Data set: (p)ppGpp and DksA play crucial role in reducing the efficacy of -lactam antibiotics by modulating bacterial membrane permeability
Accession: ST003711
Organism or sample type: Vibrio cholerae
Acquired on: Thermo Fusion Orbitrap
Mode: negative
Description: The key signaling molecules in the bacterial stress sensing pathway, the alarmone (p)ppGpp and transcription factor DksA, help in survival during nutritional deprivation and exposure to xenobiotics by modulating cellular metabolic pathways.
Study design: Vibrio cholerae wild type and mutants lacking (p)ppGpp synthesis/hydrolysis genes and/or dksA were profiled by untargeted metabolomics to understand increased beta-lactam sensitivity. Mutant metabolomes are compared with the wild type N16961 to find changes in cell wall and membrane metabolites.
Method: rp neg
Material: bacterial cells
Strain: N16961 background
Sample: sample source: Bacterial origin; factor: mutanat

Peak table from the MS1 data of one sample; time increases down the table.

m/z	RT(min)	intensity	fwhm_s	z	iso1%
403.879	1.59	4.8e3	23	-	-
260.983	1.59	4.6e3	11	-	-
385.017	1.59	4.5e3	18	-	-
284.063	1.59	4.3e3	7	-	-
595.664	1.59	4.2e3	42	-	-
314.927	1.59	3.9e3	7	-	-
173.118	1.59	3.8e3	12	-	-
162.933	1.59	3.6e3	9	-	-
324.846	1.59	3.2e3	19	-	-
245.895	1.62	3.3e4	44	-	-
221.067	1.62	1.8e4	12	-	-
198.936	1.62	1.5e4	73	-	-
150.983	1.62	1.5e4	53	-	-
243.062	1.62	1.5e4	16	-	-
232.859	1.62	1.2e4	32	-	-
362.876	1.62	1.1e4	74	-	-
203.937	1.62	1.1e4	50	-	-
257.043	1.62	1.0e4	9	-	-
328.904	1.62	9.3e3	51	-	-
182.919	1.62	7.8e3	48	-	-
148.939	1.62	7.8e3	74	-	-
152.978	1.62	7.3e3	73	-	-
260.162	1.62	6.8e3	14	-	-
608.079	1.62	5.4e3	16	-	-
361.872	1.62	4.4e3	25	-	-
104.928	1.62	4.3e3	62	-	-
370.886	1.62	4.2e3	34	-	-
511.792	1.62	4.2e3	21	-	-
173.007	1.62	4.1e3	19	-	-
343.867	1.62	4.1e3	46	-	-
244.986	1.62	3.8e3	18	-	-
171.103	1.62	3.7e3	14	-	-
169.907	1.62	2.9e3	9	-	-
242.944	1.64	2.2e4	51	-	-
136.863	1.64	1.3e4	18	-	-
356.831	1.64	1.2e4	51	-	-
231.871	1.64	9.8e3	50	-	-
201.906	1.64	9.5e3	274	-	-
116.921	1.64	5.9e3	60	-	-
343.894	1.64	4.8e3	37	-	-
218.878	1.64	4.1e3	11	-	-
292.870	1.64	4.1e3	21	-	-
165.929	1.64	3.8e3	28	-	-
352.854	1.67	3.2e4	71	-	-
224.921	1.67	2.4e4	65	-	-
187.874	1.67	1.4e4	34	-	-
129.936	1.67	1.1e4	34	-	-
169.012	1.67	8.8e3	18	-	-
365.884	1.67	8.5e3	48	-	-
302.899	1.67	8.4e3	53	-	-
223.840	1.67	6.9e3	46	-	-
269.845	1.67	5.4e3	74	-	-
159.894	1.67	4.7e3	112	-	-
223.902	1.67	4.5e3	69	-	-
320.887	1.67	4.4e3	14	-	-
410.813	1.67	4.1e3	21	-	-
113.926	1.67	3.3e3	12	-	-
392.846	1.67	3.2e3	19	-	-
171.030	1.67	3.0e3	19	-	-
229.874	1.70	3.2e4	50	-	-
275.880	1.70	2.7e4	37	-	-
242.888	1.70	1.5e4	34	-	-
189.871	1.70	1.2e4	14	-	-
277.877	1.70	1.2e4	37	-	-
163.847	1.70	1.1e4	34	-	-
178.073	1.70	8.0e3	9	-	-
219.931	1.70	5.7e3	62	-	-
223.963	1.70	5.5e3	62	-	-
161.914	1.70	4.5e3	28	-	-
250.921	1.70	4.2e3	41	-	-
437.831	1.70	4.1e3	21	-	-
264.010	1.70	4.1e3	9	-	-
617.225	1.70	3.8e3	189	-	-
384.936	1.70	3.8e3	16	-	-
291.884	1.70	3.7e3	27	-	-
165.844	1.70	3.5e3	11	-	-
309.856	1.73	1.3e4	71	-	-
272.958	1.73	1.3e4	11	-	-
98.956	1.73	1.1e4	112	-	-
279.954	1.73	9.7e3	9	-	-
119.907	1.73	9.4e3	35	-	-
136.028	1.73	8.8e3	9	-	-
92.025	1.73	8.3e3	9	-	-
185.994	1.73	8.2e3	9	-	-
220.009	1.73	7.9e3	9	-	-
181.037	1.73	6.8e3	9	-	-
265.951	1.73	5.8e3	41	-	-
375.844	1.73	5.3e3	60	-	-
492.806	1.73	5.2e3	37	-	-
327.859	1.73	4.9e3	25	-	-
163.913	1.73	4.4e3	35	-	-
186.934	1.73	3.4e3	7	-	-
246.927	1.73	3.1e3	9	-	-
267.848	1.76	3.1e4	51	-	-
196.023	1.76	2.8e4	12	-	-
163.941	1.76	2.3e4	74	-	-
271.006	1.76	2.1e4	9	-	-
420.841	1.76	1.4e4	51	-	-
213.013	1.76	1.3e4	11	-	-
173.926	1.76	1.2e4	37	-	-
347.941	1.76	1.1e4	9	-	-
219.863	1.76	1.1e4	27	-	-
306.938	1.76	8.0e3	30	-	-
289.886	1.76	6.7e3	64	-	-
213.873	1.76	6.4e3	32	-	-
322.940	1.76	5.3e3	7	-	-
159.103	1.76	5.1e3	67	-	-
126.881	1.76	4.5e3	28	-	-
196.922	1.76	4.3e3	28	-	-
266.851	1.76	4.0e3	28	-	-
369.000	1.76	3.2e3	27	-	-
387.876	1.76	2.8e3	11	-	-
243.099	1.79	3.2e4	16	1	12
335.891	1.79	1.9e4	50	-	-
90.993	1.79	1.2e4	27	-	-
325.862	1.79	1.1e4	48	-	-
209.949	1.79	1.1e4	27	-	-
195.968	1.79	1.0e4	42	-	-
163.897	1.79	9.6e3	62	-	-
210.950	1.79	7.3e3	51	-	-
290.874	1.79	5.8e3	9	-	-
283.913	1.79	5.5e3	62	-	-
244.885	1.79	5.3e3	32	-	-
238.932	1.79	5.1e3	25	-	-
207.976	1.79	5.1e3	44	-	-
217.850	1.79	4.2e3	27	-	-
94.995	1.79	3.6e3	19	-	-
257.919	1.79	3.3e3	18	-	-
288.120	1.82	1.1e4	12	-	-
350.858	1.82	5.7e3	48	-	-
177.040	1.82	5.7e3	23	-	-
414.789	1.82	3.9e3	14	-	-
366.071	1.82	3.7e3	14	-	-
199.098	1.82	3.4e3	19	-	-
160.061	1.85	3.1e4	11	-	-
159.030	1.85	8.2e3	21	-	-
377.844	1.85	5.1e3	71	-	-
106.944	1.85	4.5e3	39	-	-
168.887	1.85	3.6e3	35	-	-
112.004	1.85	3.3e3	23	-	-
74.025	1.85	3.1e3	16	-	-
172.962	1.88	3.3e4	9	-	-
277.937	1.88	2.9e4	9	-	-
335.857	1.88	2.8e4	9	-	-
296.915	1.88	2.1e4	11	-	-
244.962	1.88	1.7e4	9	-	-
285.874	1.88	1.6e4	9	-	-
248.983	1.88	1.4e4	11	-	-
272.961	1.88	1.3e4	9	-	-
355.914	1.88	1.1e4	11	-	-
295.903	1.88	9.3e3	11	-	-
340.948	1.88	8.6e3	11	-	-
301.937	1.88	8.6e3	9	-	-
262.935	1.88	8.6e3	9	-	-
204.973	1.88	7.4e3	9	-	-
208.932	1.88	7.0e3	159	-	-
377.896	1.88	6.9e3	9	-	-
309.909	1.88	6.9e3	7	-	-
262.912	1.88	6.4e3	73	-	-
312.949	1.88	6.2e3	9	-	-
317.885	1.88	5.3e3	7	-	-
373.919	1.88	5.2e3	7	-	-
240.950	1.88	4.8e3	7	-	-
289.950	1.88	4.7e3	11	-	-
225.927	1.88	4.4e3	18	-	-
198.965	1.88	4.0e3	7	-	-
188.888	1.88	3.7e3	11	-	-
231.099	1.88	3.6e3	11	-	-
243.956	1.88	3.4e3	27	-	-
460.856	1.88	3.0e3	28	-	-
231.015	1.91	2.8e4	9	-	-
250.979	1.91	2.8e4	9	-	-
161.009	1.91	2.4e4	9	-	-
327.914	1.91	2.1e4	9	-	-
337.854	1.91	1.9e4	9	-	-
133.050	1.91	1.6e4	7	-	-
279.839	1.91	1.5e4	9	-	-
214.929	1.91	1.4e4	9	-	-
173.009	1.91	1.2e4	7	-	-
276.978	1.91	1.2e4	9	-	-
395.901	1.91	1.1e4	11	-	-
322.922	1.91	1.1e4	9	-	-
174.959	1.91	1.1e4	9	-	-
287.871	1.91	9.9e3	9	-	-
260.934	1.91	9.0e3	7	-	-
326.961	1.91	8.8e3	9	-	-
298.910	1.91	8.6e3	7	-	-
320.984	1.91	8.0e3	7	-	-
267.969	1.91	7.3e3	11	-	-
234.953	1.91	6.6e3	9	-	-
254.921	1.91	5.7e3	9	-	-
282.916	1.91	5.3e3	9	-	-
291.865	1.91	4.9e3	48	-	-
159.887	1.91	4.0e3	37	-	-
216.929	1.91	3.9e3	9	-	-
278.853	1.91	3.8e3	12	-	-
136.863	1.94	8.2e3	16	-	-
345.885	1.94	8.0e3	7	-	-
421.884	1.94	5.7e3	44	-	-
367.907	1.94	4.8e3	27	-	-
608.080	1.94	4.6e3	14	-	-
433.837	1.94	4.4e3	21	-	-
301.918	1.94	3.0e3	21	-	-
150.983	1.97	1.7e4	19	-	-
554.123	1.97	1.5e4	11	-	-
91.014	1.97	1.3e4	28	-	-
215.104	1.97	1.2e4	16	-	-
237.930	1.97	1.1e4	179	-	-
325.901	1.97	7.0e3	48	-	-
237.908	1.97	6.6e3	67	-	-
297.901	1.97	5.3e3	44	-	-
196.944	1.97	5.2e3	12	-	-
160.893	1.97	5.0e3	117	-	-
178.949	1.97	4.0e3	42	-	-
311.834	1.97	3.8e3	16	-	-
158.893	1.97	3.1e3	25	-	-
258.916	2.00	1.4e4	74	-	-
90.996	2.00	9.6e3	16	-	-
230.956	2.00	8.6e3	30	-	-
443.866	2.00	8.4e3	44	-	-
394.891	2.00	6.1e3	25	-	-
143.865	2.00	5.1e3	53	-	-
220.845	2.00	4.5e3	27	-	-
161.894	2.00	4.2e3	12	-	-
396.891	2.00	3.9e3	25	-	-
340.993	2.00	3.2e3	11	-	-
179.936	2.03	2.6e4	74	-	-
137.035	2.03	1.4e4	12	-	-
326.904	2.03	1.0e4	41	-	-
189.871	2.03	8.0e3	9	-	-
234.856	2.03	7.8e3	74	-	-
416.847	2.03	6.8e3	50	-	-
247.893	2.03	5.7e3	21	-	-
166.924	2.03	5.4e3	46	-	-
378.919	2.03	5.3e3	41	-	-
662.102	2.03	4.4e3	9	-	-
294.954	2.03	3.7e3	30	-	-
197.852	2.03	3.6e3	9	-	-
267.999	2.06	2.3e4	9	-	-
248.961	2.06	2.3e4	50	-	-
371.901	2.06	2.2e4	51	-	-
228.960	2.06	1.8e4	50	-	-
314.005	2.06	1.6e4	7	-	-
207.919	2.06	1.6e4	69	-	-
307.891	2.06	1.5e4	53	-	-
375.878	2.06	1.5e4	42	-	-
398.049	2.06	1.2e4	12	-	-
316.948	2.06	1.2e4	25	-	-
306.938	2.06	9.7e3	11	-	-
424.818	2.06	8.8e3	50	-	-
228.007	2.06	7.2e3	7	-	-
240.903	2.06	7.1e3	48	-	-
439.889	2.06	7.0e3	41	-	-
162.893	2.06	6.9e3	60	-	-
335.987	2.06	6.4e3	11	-	-
259.934	2.06	6.3e3	67	-	-
488.829	2.06	5.9e3	46	-	-
203.844	2.06	5.4e3	34	-	-
194.856	2.06	4.9e3	32	-	-
291.884	2.06	3.8e3	11	-	-
164.947	2.09	1.2e4	78	-	-
309.013	2.09	8.7e3	9	-	-
345.943	2.09	5.6e3	7	-	-
216.877	2.12	1.8e4	80	-	-
386.026	2.12	8.7e3	7	-	-
226.824	2.12	4.5e3	30	-	-
275.089	2.12	4.5e3	11	-	-
226.016	2.12	2.8e3	11	-	-
223.979	2.15	1.8e4	11	-	-
379.912	2.15	9.6e3	9	-	-
217.952	2.15	9.3e3	9	-	-
217.962	2.15	7.7e3	9	-	-
325.935	2.15	5.8e3	9	-	-
252.995	2.15	5.1e3	25	-	-
440.923	2.15	4.6e3	9	-	-
295.922	2.15	3.8e3	9	-	-
195.855	2.15	3.4e3	48	-	-
354.920	2.15	3.1e3	9	-	-
204.993	2.18	3.4e4	9	-	-
232.988	2.18	3.1e4	11	-	-
329.929	2.18	3.0e4	12	-	-
355.945	2.18	3.0e4	9	-	-
278.932	2.18	3.0e4	11	-	-
218.945	2.18	2.6e4	11	-	-
288.966	2.18	2.5e4	7	-	-
235.919	2.18	2.5e4	7	-	-
206.915	2.18	2.4e4	9	-	-
236.969	2.18	2.1e4	9	-	-
176.975	2.18	1.9e4	9	-	-
268.903	2.18	1.8e4	9	-	-
245.878	2.18	1.8e4	9	-	-
273.002	2.18	1.8e4	7	-	-
301.896	2.18	1.8e4	9	-	-
310.947	2.18	1.7e4	7	-	-
199.942	2.18	1.7e4	9	-	-
342.006	2.18	1.6e4	9	-	-
282.971	2.18	1.5e4	11	-	-
236.978	2.18	1.4e4	9	-	-
423.933	2.18	1.4e4	9	-	-
285.962	2.18	1.4e4	7	-	-
294.975	2.18	1.4e4	9	-	-
318.999	2.18	1.3e4	7	-	-
275.866	2.18	1.3e4	9	-	-
233.934	2.18	1.2e4	12	-	-
314.987	2.18	1.2e4	7	-	-
312.948	2.18	1.2e4	7	-	-
239.889	2.18	1.2e4	9	-	-
220.940	2.18	1.1e4	9	-	-
265.919	2.18	1.0e4	9	-	-
237.916	2.18	9.6e3	7	-	-
204.034	2.18	9.2e3	14	-	-
172.954	2.18	7.3e3	7	-	-
215.017	2.18	5.6e3	9	-	-
303.893	2.18	5.5e3	16	-	-
267.898	2.18	5.2e3	7	-	-
208.916	2.18	4.6e3	7	-	-
198.957	2.18	3.9e3	11	-	-
268.959	2.21	1.4e4	11	-	-
298.931	2.21	1.3e4	9	-	-
284.932	2.21	1.2e4	9	-	-
363.988	2.21	1.1e4	9	-	-
378.870	2.21	1.1e4	9	-	-
253.910	2.21	9.8e3	9	-	-
139.001	2.21	9.8e3	11	-	-
117.035	2.21	9.6e3	9	-	-
214.996	2.21	9.1e3	7	-	-
286.932	2.21	8.5e3	11	-	-
151.026	2.21	8.4e3	7	-	-
208.912	2.21	8.3e3	9	-	-
328.914	2.21	8.1e3	9	-	-
325.089	2.21	7.9e3	11	-	-
385.970	2.21	5.4e3	7	-	-
252.982	2.21	5.3e3	9	-	-
368.979	2.21	2.9e3	7	-	-
274.976	2.24	2.0e4	12	-	-
282.841	2.24	1.6e4	16	-	-
117.003	2.24	1.3e4	9	-	-
397.917	2.24	1.2e4	11	-	-
284.838	2.24	9.0e3	19	-	-
391.900	2.24	7.3e3	21	-	-
246.977	2.24	7.2e3	9	-	-
446.857	2.24	5.4e3	9	-	-
217.971	2.24	4.2e3	7	-	-
147.030	2.26	1.8e4	19	-	-
241.899	2.26	1.7e4	69	-	-
308.099	2.26	9.4e3	11	-	-
283.913	2.26	5.3e3	74	-	-
144.030	2.26	4.6e3	12	-	-
168.887	2.26	2.8e3	18	-	-
245.895	2.29	2.5e4	80	-	-
88.004	2.29	1.3e4	413	-	-
136.863	2.29	9.7e3	23	-	-
182.900	2.29	4.5e3	96	-	-
186.934	2.29	4.4e3	53	-	-
291.884	2.29	4.2e3	92	-	-
181.947	2.29	4.0e3	94	-	-
188.861	2.29	2.8e3	14	-	-
90.993	2.32	1.6e4	32	-	-
420.841	2.32	1.5e4	83	-	-
226.909	2.32	1.3e4	80	-	-
91.014	2.32	1.2e4	19	-	-
216.880	2.32	1.1e4	85	-	-
223.840	2.32	8.6e3	150	-	-
98.025	2.32	8.5e3	360	-	-
203.844	2.32	5.6e3	97	-	-
106.944	2.32	4.5e3	28	-	-
177.040	2.32	4.3e3	81	-	-
179.035	2.32	3.8e3	21	-	-
377.844	2.32	3.7e3	21	-	-
257.914	2.35	3.1e4	122	-	-
197.902	2.35	2.6e4	104	-	-
209.919	2.35	1.4e4	76	-	-
275.919	2.35	1.2e4	101	-	-
90.995	2.35	1.2e4	65	-	-
231.871	2.35	1.2e4	182	-	-
242.888	2.35	1.1e4	57	-	-
119.907	2.35	1.1e4	88	-	-
275.906	2.35	9.5e3	122	-	-
488.829	2.35	7.8e3	25	-	-
350.858	2.35	6.5e3	11	-	-
295.906	2.35	6.4e3	30	-	-
207.976	2.35	5.9e3	81	-	-
247.893	2.35	5.0e3	9	-	-
410.813	2.35	4.4e3	39	-	-
124.894	2.35	4.2e3	14	-	-
311.852	2.35	4.1e3	28	-	-
342.825	2.35	3.8e3	23	-	-
437.832	2.35	3.4e3	18	-	-
334.880	2.35	3.0e3	23	-	-
229.874	2.38	2.9e4	154	-	-
346.056	2.38	2.4e4	21	1	16
227.894	2.38	1.9e4	124	-	-
356.831	2.38	1.1e4	30	-	-
218.067	2.38	1.0e4	12	-	-
424.818	2.38	9.6e3	96	-	-
416.847	2.38	7.9e3	81	-	-
228.905	2.38	6.3e3	21	-	-
232.935	2.38	5.8e3	258	-	-
213.873	2.38	5.3e3	106	-	-
146.933	2.38	5.1e3	89	-	-
